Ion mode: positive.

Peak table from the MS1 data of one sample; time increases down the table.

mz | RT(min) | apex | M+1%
100.509 | 5.86 | 2.0e1 | -
139.977 | 5.86 | 1.2e1 | -
117.961 | 5.87 | 1.3e1 | -
156.964 | 5.87 | 1.2e1 | -
186.955 | 5.88 | 3.2e1 | -
154.993 | 5.89 | 1.7e1 | -
171.994 | 5.89 | 1.1e1 | -
112.958 | 5.90 | 1.2e1 | -
114.972 | 5.91 | 1.4e1 | -
159.962 | 5.91 | 1.3e1 | -
358.146 | 5.92 | 2.3e1 | -
112.017 | 5.94 | 2.9e1 | -
1136.804 | 5.94 | 1.1e1 | -
141.960 | 5.94 | 6.2e1 | -
156.965 | 5.94 | 9.9e0 | -
659.207 | 5.95 | 1.2e1 | -
1025.591 | 5.96 | 9.1e0 | -
128.954 | 5.97 | 5.0e1 | -
145.933 | 5.97 | 1.9e1 | -
139.993 | 5.97 | 1.2e1 | -
102.089 | 5.97 | 1.2e1 | -
745.188 | 5.99 | 2.5e1 | -
171.999 | 6.00 | 9.3e0 | -
139.021 | 6.00 | 8.1e0 | -
139.981 | 6.01 | 1.9e1 | -
115.966 | 6.01 | 1.6e1 | -
241.889 | 6.01 | 1.1e1 | -
110.018 | 6.03 | 2.2e1 | -
1464.327 | 6.04 | 9.2e0 | -
775.212 | 6.05 | 5.2e1 | -
159.967 | 6.05 | 1.5e1 | -
659.200 | 6.09 | 3.9e1 | -
112.959 | 6.10 | 2.2e1 | -
139.986 | 6.10 | 1.7e1 | -
115.972 | 6.11 | 1.5e1 | -
171.998 | 6.11 | 1.4e1 | -
137.986 | 6.12 | 8.1e0 | -
689.208 | 6.13 | 6.0e1 | -
128.953 | 6.13 | 5.7e1 | -
186.953 | 6.14 | 4.1e1 | -
241.889 | 6.14 | 9.1e0 | -
1461.272 | 6.15 | 8.1e0 | -
112.956 | 6.16 | 1.3e1 | -
100.509 | 6.17 | 1.8e1 | -
154.997 | 6.18 | 1.9e1 | -
102.087 | 6.19 | 1.4e1 | -
130.007 | 6.20 | 1.2e1 | -
128.952 | 6.22 | 6.6e1 | -
115.968 | 6.23 | 1.6e1 | -
141.961 | 6.26 | 6.5e1 | -
112.961 | 6.27 | 1.5e1 | -
145.927 | 6.27 | 1.2e1 | -
158.002 | 6.27 | 2.0e1 | -
169.976 | 6.27 | 2.0e1 | -
110.018 | 6.28 | 2.2e1 | -
100.510 | 6.28 | 1.7e1 | -
149.955 | 6.29 | 9.1e0 | -
301.253 | 6.31 | 2.1e1 | -
481.319 | 6.32 | 3.1e1 | -
156.967 | 6.32 | 1.6e1 | -
158.005 | 6.32 | 1.3e1 | -
179.145 | 6.33 | 3.5e1 | -
139.989 | 6.34 | 1.3e1 | -
141.958 | 6.35 | 6.1e1 | -
669.182 | 6.35 | 2.8e1 | -
117.930 | 6.35 | 8.1e0 | -
142.958 | 6.38 | 9.1e0 | -
158.000 | 6.38 | 1.6e1 | -
100.511 | 6.38 | 1.4e1 | -
558.173 | 6.39 | 8.1e0 | -
762.236 | 6.40 | 2.4e1 | -
128.954 | 6.41 | 5.6e1 | -
145.930 | 6.42 | 1.8e1 | -
112.014 | 6.43 | 2.6e1 | 15
111.982 | 6.45 | 2.2e1 | -
139.985 | 6.45 | 1.4e1 | -
114.971 | 6.45 | 1.1e1 | -
102.090 | 6.46 | 1.4e1 | -
730.213 | 6.47 | 1.5e1 | -
419.092 | 6.48 | 3.9e1 | -
405.116 | 6.48 | 1.3e1 | -
111.986 | 6.49 | 2.3e1 | -
102.087 | 6.49 | 1.3e1 | -
159.966 | 6.50 | 1.3e1 | -
112.016 | 6.53 | 3.2e1 | -
114.973 | 6.54 | 1.5e1 | -
182.986 | 6.55 | 1.3e1 | -
111.518 | 6.55 | 1.2e1 | -
186.962 | 6.58 | 4.0e1 | -
159.962 | 6.58 | 1.4e1 | -
145.930 | 6.59 | 1.5e1 | -
117.962 | 6.60 | 1.2e1 | -
549.309 | 6.61 | 2.2e1 | -
139.984 | 6.62 | 1.4e1 | -
169.980 | 6.64 | 1.3e1 | -
112.516 | 6.65 | 9.0e0 | -
147.963 | 6.65 | 8.1e0 | -
102.093 | 6.66 | 1.1e1 | -
158.005 | 6.67 | 1.6e1 | -
145.931 | 6.68 | 1.4e1 | -
102.089 | 6.71 | 1.3e1 | -
139.026 | 6.71 | 8.1e0 | -
128.953 | 6.73 | 6.3e1 | -
139.986 | 6.76 | 1.6e1 | -
241.886 | 6.76 | 1.2e1 | -
100.508 | 6.77 | 1.8e1 | -
114.972 | 6.77 | 1.6e1 | -
130.008 | 6.77 | 1.1e1 | -
186.959 | 6.78 | 5.0e1 | -
102.091 | 6.78 | 1.6e1 | -
156.965 | 6.79 | 1.6e1 | -
201.009 | 6.79 | 1.2e1 | -
149.954 | 6.79 | 8.1e0 | -
111.985 | 6.81 | 2.5e1 | -
102.018 | 6.82 | 1.5e1 | -
241.883 | 6.84 | 1.4e1 | -
171.994 | 6.85 | 1.7e1 | -
186.956 | 6.86 | 5.3e1 | -
159.967 | 6.86 | 1.9e1 | -
185.987 | 6.87 | 8.3e0 | -
115.964 | 6.87 | 2.4e1 | -
145.928 | 6.87 | 1.1e1 | -
112.015 | 6.88 | 2.6e1 | -
838.279 | 6.90 | 5.3e1 | -
601.181 | 6.90 | 3.5e1 | -
803.238 | 6.91 | 2.2e1 | -
820.273 | 6.91 | 1.7e1 | -
154.997 | 6.92 | 2.0e1 | -
169.977 | 6.95 | 1.7e1 | -
114.971 | 6.96 | 1.7e1 | -
117.955 | 6.96 | 1.3e1 | -
111.521 | 6.96 | 1.0e1 | -
112.014 | 6.97 | 3.0e1 | -
110.018 | 6.98 | 2.8e1 | -
143.962 | 6.98 | 1.1e1 | -
130.009 | 6.98 | 9.1e0 | -
557.170 | 6.99 | 1.7e1 | -
171.989 | 7.00 | 1.2e1 | -
142.961 | 7.00 | 8.1e0 | -
497.153 | 7.01 | 5.5e1 | -
241.887 | 7.01 | 1.4e1 | -
186.957 | 7.02 | 4.6e1 | -
100.509 | 7.03 | 1.7e1 | -
184.976 | 7.03 | 1.2e1 | -
102.015 | 7.04 | 1.4e1 | -
171.994 | 7.05 | 1.2e1 | -
159.962 | 7.05 | 1.2e1 | -
113.014 | 7.05 | 9.1e0 | -
601.326 | 7.08 | 1.3e1 | -
102.091 | 7.08 | 1.3e1 | -
114.976 | 7.08 | 1.1e1 | -
139.987 | 7.09 | 1.9e1 | -
143.962 | 7.09 | 1.2e1 | -
158.002 | 7.09 | 1.7e1 | -
110.021 | 7.10 | 2.2e1 | -
130.003 | 7.12 | 9.4e0 | -
111.525 | 7.13 | 1.0e1 | -
517.144 | 7.13 | 8.2e0 | -
325.091 | 7.14 | 1.1e1 | -
360.279 | 7.15 | 3.7e1 | -
732.348 | 7.15 | 1.2e1 | -
505.351 | 7.15 | 4.7e1 | 23
235.171 | 7.15 | 3.8e1 | -
708.382 | 7.15 | 3.6e1 | -
213.150 | 7.15 | 3.5e1 | -
679.434 | 7.15 | 3.2e1 | -
603.429 | 7.15 | 1.9e1 | -
139.991 | 7.15 | 1.4e1 | -
121.101 | 7.15 | 1.0e1 | -
368.198 | 7.15 | 8.1e0 | -
385.157 | 7.16 | 5.9e1 | -
159.118 | 7.16 | 3.7e1 | -
135.118 | 7.16 | 3.0e1 | -
277.212 | 7.16 | 1.6e1 | -
131.086 | 7.16 | 9.1e0 | -
267.066 | 7.17 | 3.7e1 | -
171.990 | 7.17 | 9.4e0 | -
167.143 | 7.18 | 1.3e1 | -
110.021 | 7.19 | 2.1e1 | -
169.978 | 7.20 | 1.5e1 | -
497.143 | 7.20 | 4.6e1 | -
112.963 | 7.20 | 1.6e1 | -
117.938 | 7.20 | 1.1e1 | -
186.958 | 7.21 | 5.0e1 | -
159.962 | 7.21 | 1.5e1 | -
130.012 | 7.22 | 1.3e1 | -
115.967 | 7.23 | 1.7e1 | -
139.993 | 7.26 | 1.4e1 | -
145.932 | 7.26 | 1.3e1 | -
111.525 | 7.26 | 1.0e1 | -
114.970 | 7.29 | 1.4e1 | -
169.977 | 7.31 | 1.8e1 | -
171.993 | 7.31 | 1.3e1 | -
186.957 | 7.32 | 5.0e1 | 22
110.017 | 7.32 | 2.2e1 | -
130.012 | 7.32 | 8.1e0 | -
112.958 | 7.33 | 2.0e1 | -
128.953 | 7.36 | 5.9e1 | -
158.001 | 7.37 | 1.8e1 | -
100.506 | 7.38 | 1.7e1 | -
